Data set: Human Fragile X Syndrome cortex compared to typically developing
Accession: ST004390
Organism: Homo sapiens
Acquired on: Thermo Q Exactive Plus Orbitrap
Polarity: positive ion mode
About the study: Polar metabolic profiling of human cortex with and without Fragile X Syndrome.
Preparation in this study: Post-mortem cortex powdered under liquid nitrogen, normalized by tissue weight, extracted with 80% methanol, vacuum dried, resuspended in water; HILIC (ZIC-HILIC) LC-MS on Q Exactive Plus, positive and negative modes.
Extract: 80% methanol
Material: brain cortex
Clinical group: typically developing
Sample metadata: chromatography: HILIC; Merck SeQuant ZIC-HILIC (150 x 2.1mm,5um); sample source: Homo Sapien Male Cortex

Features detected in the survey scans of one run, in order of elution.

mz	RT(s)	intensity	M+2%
171.109	153	5.9e4	-
111.092	154	5.9e5	-
125.071	154	1.0e5	-
120.102	154	7.4e4	-
152.039	154	6.8e4	-
169.097	155	1.1e5	-
420.116	155	1.0e5	-
156.077	155	5.4e4	-
88.040	155	4.3e4	-
166.097	155	3.6e4	-
119.086	157	5.0e5	-
193.072	157	1.5e5	-
168.123	157	1.1e5	-
116.053	157	1.1e5	-
284.961	157	8.2e4	-
184.181	157	5.9e4	-
198.185	157	5.7e4	-
220.133	157	5.0e4	-
181.122	157	4.9e4	-
199.169	157	4.8e4	-
204.142	157	4.1e4	-
139.086	157	3.5e4	-
146.063	158	2.9e5	-
237.164	158	1.4e5	-
143.081	158	1.4e5	-
107.071	158	9.1e4	-
146.081	158	8.6e4	-
95.050	158	6.2e4	-
417.215	158	5.7e4	-
919.992	158	4.8e4	-
202.122	158	4.6e4	-
324.217	158	4.0e4	-
104.053	160	2.8e5	-
112.076	160	8.7e4	-
212.084	160	7.8e4	-
234.185	160	4.4e4	-
118.082	160	4.0e4	-
199.217	160	3.7e4	-
130.086	161	2.6e5	-
98.060	161	1.6e5	-
84.081	161	1.2e5	-
132.066	161	7.6e4	-
212.105	161	7.5e4	-
383.163	161	7.5e4	-
124.112	161	6.8e4	-
663.452	161	5.5e4	-
659.239	161	3.8e4	-
206.139	163	5.0e5	-
150.058	163	4.7e5	-
133.032	163	1.9e5	-
298.096	163	5.0e4	-
129.066	163	4.2e4	-
248.147	163	3.5e4	-
214.253	164	1.0e5	-
140.011	164	7.1e4	-
132.044	164	5.4e4	-
382.160	166	2.8e5	-
277.199	166	8.6e4	-
115.063	166	5.9e4	-
223.096	166	3.9e4	-
364.150	167	1.2e5	-
157.170	167	6.5e4	-
163.075	167	5.2e4	-
172.146	167	4.7e4	-
257.149	167	4.6e4	-
158.154	169	6.8e5	-
558.560	169	5.9e5	-
530.529	169	4.2e5	-
172.112	169	3.2e5	-
183.186	169	3.0e5	-
243.185	169	3.0e5	-
435.167	169	2.5e5	-
264.268	169	2.4e5	-
292.299	169	2.1e5	-
368.424	169	1.9e5	-
290.074	169	1.8e5	-
125.107	169	1.8e5	-
444.404	169	1.7e5	-
409.271	169	1.5e5	-
280.096	169	1.2e5	-
437.164	169	1.2e5	-
131.118	169	1.0e5	-
213.138	169	9.3e4	-
577.574	169	8.1e4	-
245.164	169	7.7e4	-
346.139	169	7.6e4	-
112.051	169	7.5e4	-
153.138	169	7.3e4	-
112.095	169	7.2e4	-
204.051	169	7.1e4	-
151.062	169	6.7e4	-
280.036	169	6.4e4	-
108.081	169	5.9e4	-
389.345	169	3.5e4	-
427.218	170	1.1e5	-
423.130	170	1.1e5	-
118.069	170	7.3e4	-
286.958	170	7.0e4	-
103.956	171	3.2e5	-
105.954	171	1.6e5	-
224.914	171	1.6e5	-
202.107	171	7.8e4	-
167.107	171	6.1e4	-
118.123	171	4.6e4	-
194.084	173	7.4e5	-
168.069	173	2.8e5	-
245.070	173	2.8e5	-
115.087	173	2.5e5	-
74.072	173	2.4e5	-
73.077	173	1.8e5	-
198.128	173	1.4e5	-
112.087	173	1.2e5	-
172.169	173	1.2e5	-
89.071	173	1.2e5	-
127.123	173	1.0e5	-
126.066	173	9.6e4	-
147.065	173	9.3e4	-
183.095	173	9.1e4	-
114.055	173	8.6e4	-
159.157	173	8.6e4	-
167.081	173	7.4e4	-
400.243	173	7.4e4	-
150.055	173	7.0e4	-
76.076	173	6.6e4	-
168.065	173	6.5e4	-
176.020	173	6.0e4	-
146.060	173	5.6e4	-
271.226	173	3.5e4	-
428.275	174	8.7e4	-
153.091	174	7.0e4	-
123.100	176	2.2e5	-
123.012	176	2.2e5	-
228.123	176	7.2e4	-
275.095	176	4.4e4	-
123.047	177	4.7e5	-
277.118	177	1.2e5	-
123.035	177	1.1e5	-
235.118	177	9.0e4	-
127.087	179	2.1e5	-
123.063	180	5.6e5	-
123.099	180	3.8e5	-
340.393	180	6.7e4	-
119.086	181	5.0e5	-
102.128	181	1.5e5	-
132.089	181	1.2e5	-
232.169	181	9.0e4	-
101.108	181	7.5e4	-
101.116	181	5.5e4	-
96.045	183	6.6e5	-
119.060	183	4.6e5	-
79.022	183	2.4e5	-
105.045	183	1.8e5	-
177.066	183	1.3e5	-
164.082	183	8.9e4	-
279.101	183	8.8e4	-
357.213	183	7.3e4	-
79.042	184	2.6e5	-
78.034	184	2.2e5	-
86.006	184	9.6e4	-
242.130	184	9.4e4	-
111.056	184	8.8e4	-
113.071	184	8.2e4	-
608.312	184	7.2e4	-
86.060	186	5.4e5	-
154.050	186	2.8e5	-
297.154	186	1.5e5	-
123.032	186	1.3e5	-
373.321	186	9.8e4	-
214.051	187	1.1e5	-
123.071	189	4.1e5	-
112.112	189	9.5e4	-
97.065	189	8.0e4	-
161.096	189	7.7e4	-
152.107	189	7.4e4	-
82.014	189	3.9e4	-
183.186	190	4.3e5	-
97.076	190	3.5e5	-
243.185	190	3.4e5	-
202.180	190	3.4e5	-
156.042	190	2.6e5	-
130.086	190	2.6e5	-
94.065	190	2.3e5	-
131.064	190	2.3e5	-
85.076	190	2.2e5	-
150.077	190	2.2e5	-
167.093	190	2.0e5	-
148.097	190	1.8e5	-
130.050	190	1.7e5	-
112.087	190	1.4e5	-
183.095	190	1.4e5	-
213.138	190	1.3e5	-
105.111	190	1.2e5	-
129.139	190	1.1e5	-
144.927	190	9.9e4	-
109.076	190	8.8e4	-
126.091	190	7.5e4	-
172.133	190	6.7e4	-
204.051	190	6.4e4	-
198.055	190	4.7e4	-
108.045	192	1.2e5	-
188.092	192	1.2e5	-
176.092	192	1.0e5	-
188.129	192	8.7e4	-
174.112	192	7.2e4	-
183.101	192	6.2e4	-
76.022	192	6.1e4	-
187.096	192	5.3e4	-
174.058	193	4.4e5	-
156.138	193	7.7e4	-
105.070	193	6.5e4	-
218.096	193	5.6e4	-
119.086	194	4.6e5	-
172.097	194	2.3e5	-
170.117	194	2.1e5	-
284.331	194	1.2e5	-
153.091	194	7.1e4	-
234.185	194	5.2e4	-
237.196	194	5.0e4	-
125.096	194	4.4e4	-
141.091	196	6.4e4	-
81.070	196	5.9e4	-
99.056	196	5.8e4	-
304.157	196	5.2e4	-
100.112	197	6.3e5	-
205.064	197	4.1e5	-
203.139	197	3.1e5	-
117.102	197	1.1e5	-
105.074	197	8.3e4	-
159.157	197	8.3e4	-
934.007	197	8.1e4	-
281.149	197	6.5e4	-
155.107	197	6.2e4	-
204.123	197	5.7e4	-
136.112	197	5.2e4	-
103.956	199	6.6e5	-
85.011	199	5.5e5	-
131.016	199	3.4e5	-
226.912	199	2.9e5	-
105.954	199	2.4e5	-
338.341	199	8.1e4	-
167.107	199	6.4e4	-
312.362	199	5.3e4	-
233.031	199	4.7e4	-
791.560	199	4.2e4	-
180.138	199	4.0e4	-
115.055	199	3.7e4	-
159.100	200	6.5e5	-
278.038	200	6.2e5	-
172.112	200	5.3e5	-
435.167	200	5.0e5	-
423.130	200	4.9e5	-
132.048	200	4.0e5	-
416.373	200	3.6e5	-
290.074	200	2.9e5	-
168.069	200	2.6e5	-
198.128	200	2.4e5	-
444.404	200	2.4e5	-
558.560	200	2.3e5	-
200.143	200	2.1e5	-
280.096	200	1.8e5	-
409.271	200	1.5e5	-
192.138	200	1.4e5	-
191.085	200	1.4e5	-
229.170	200	1.3e5	-
352.182	200	1.2e5	-
182.190	200	1.0e5	-
128.954	200	1.0e5	-
154.086	200	8.6e4	-
209.107	200	8.1e4	-
257.149	200	6.3e4	-
151.087	200	5.7e4	-
324.217	200	5.5e4	-
198.185	200	5.4e4	-
369.428	200	4.7e4	-
212.103	202	9.8e4	-
115.050	202	8.9e4	-
212.084	202	7.8e4	-
124.112	202	6.6e4	-
210.112	202	3.5e4	-
176.038	203	5.4e5	-
102.038	203	3.8e5	-
163.097	203	5.4e4	-
275.991	203	4.5e4	-
150.058	205	7.1e5	-
232.027	205	5.8e5	-
244.154	205	2.2e5	-
427.218	205	1.5e5	-
253.118	205	1.5e5	-
223.107	205	1.4e5	-
204.087	205	1.2e5	-
129.066	205	7.6e4	-
147.076	205	6.1e4	-
277.085	205	5.3e4	-
322.143	205	4.8e4	-
249.159	206	5.3e5	-
253.128	206	2.7e5	-
404.142	206	2.3e5	-
157.097	206	5.8e4	-
85.051	206	4.8e4	-
129.085	206	4.0e4	-
174.112	206	3.9e4	-
277.199	207	9.4e4	-
339.264	207	5.3e4	-
116.062	207	5.3e4	-
390.227	207	4.9e4	-
142.159	209	4.6e4	-
223.096	209	3.6e4	-
220.133	210	4.2e4	-
186.185	210	3.5e4	-
128.082	212	7.6e5	-
87.056	212	5.2e4	-
208.100	212	3.9e4	-
303.145	212	3.4e4	-
186.076	213	7.3e4	-
195.076	213	6.0e4	-
417.215	213	5.4e4	-
934.509	213	4.9e4	-
149.096	215	3.6e4	-
134.081	216	5.3e5	6
233.149	216	2.7e5	-
95.086	216	7.5e4	-
138.128	216	5.2e4	-
333.147	216	4.9e4	-
163.075	216	4.5e4	-
158.118	216	4.2e4	-
154.061	218	4.0e5	-
106.087	218	3.1e5	-
267.134	218	3.9e4	-
115.054	218	3.1e4	-
131.162	219	1.2e5	-
154.123	219	6.3e4	-
236.095	219	5.9e4	-
171.142	219	3.7e4	-
226.180	219	3.1e4	-
284.197	221	2.1e5	-
286.103	221	1.5e5	-
191.164	221	6.6e4	-
85.051	221	4.2e4	-
182.009	221	3.5e4	-
389.345	221	3.5e4	-
791.560	221	3.3e4	-
180.138	222	4.4e4	-
206.117	222	4.3e4	-
377.145	223	4.2e5	-
458.384	223	5.0e4	-
294.145	225	5.0e4	-
145.097	225	4.4e4	-
134.118	225	4.2e4	-
134.060	226	2.5e5	-
121.040	226	1.9e5	-
383.217	226	8.1e4	-
212.106	226	6.3e4	-
82.066	226	4.3e4	-
558.560	228	3.3e5	-
240.102	228	2.9e5	-
530.529	228	2.7e5	-
576.571	228	1.0e5	-
326.207	228	9.5e4	-
174.033	228	8.1e4	-
231.251	228	7.3e4	-
156.077	228	5.5e4	-
198.112	228	4.4e4	-
173.074	228	4.0e4	-
283.103	229	1.7e5	-
160.097	229	1.3e5	-
399.127	229	9.9e4	-
221.095	229	8.4e4	-
289.139	229	7.4e4	-
316.186	229	4.5e4	-
522.318	229	4.4e4	-
312.130	231	5.0e5	-
241.093	231	8.8e4	-
83.050	231	7.9e4	-
227.085	231	6.1e4	-
297.242	231	5.5e4	-
150.055	232	6.2e5	-
113.035	232	5.9e5	-
168.065	232	5.5e5	-
230.248	232	4.3e5	-
103.956	232	3.9e5	-
73.077	232	1.8e5	-
278.038	232	1.5e5	-
98.072	232	1.3e5	-
194.048	232	1.2e5	-
140.082	232	5.9e4	-
138.091	232	5.6e4	-
122.060	232	5.6e4	-
118.091	232	4.4e4	-
139.087	232	4.3e4	-
229.235	232	4.1e4	-
106.065	232	3.5e4	-
74.072	234	1.9e5	-
235.075	234	7.2e4	-
248.147	234	7.0e4	-
143.081	234	4.3e4	-
180.088	235	3.2e5	-
122.081	235	2.6e5	-
188.071	235	1.4e5	-
230.158	235	1.4e5	-
212.085	235	9.4e4	-
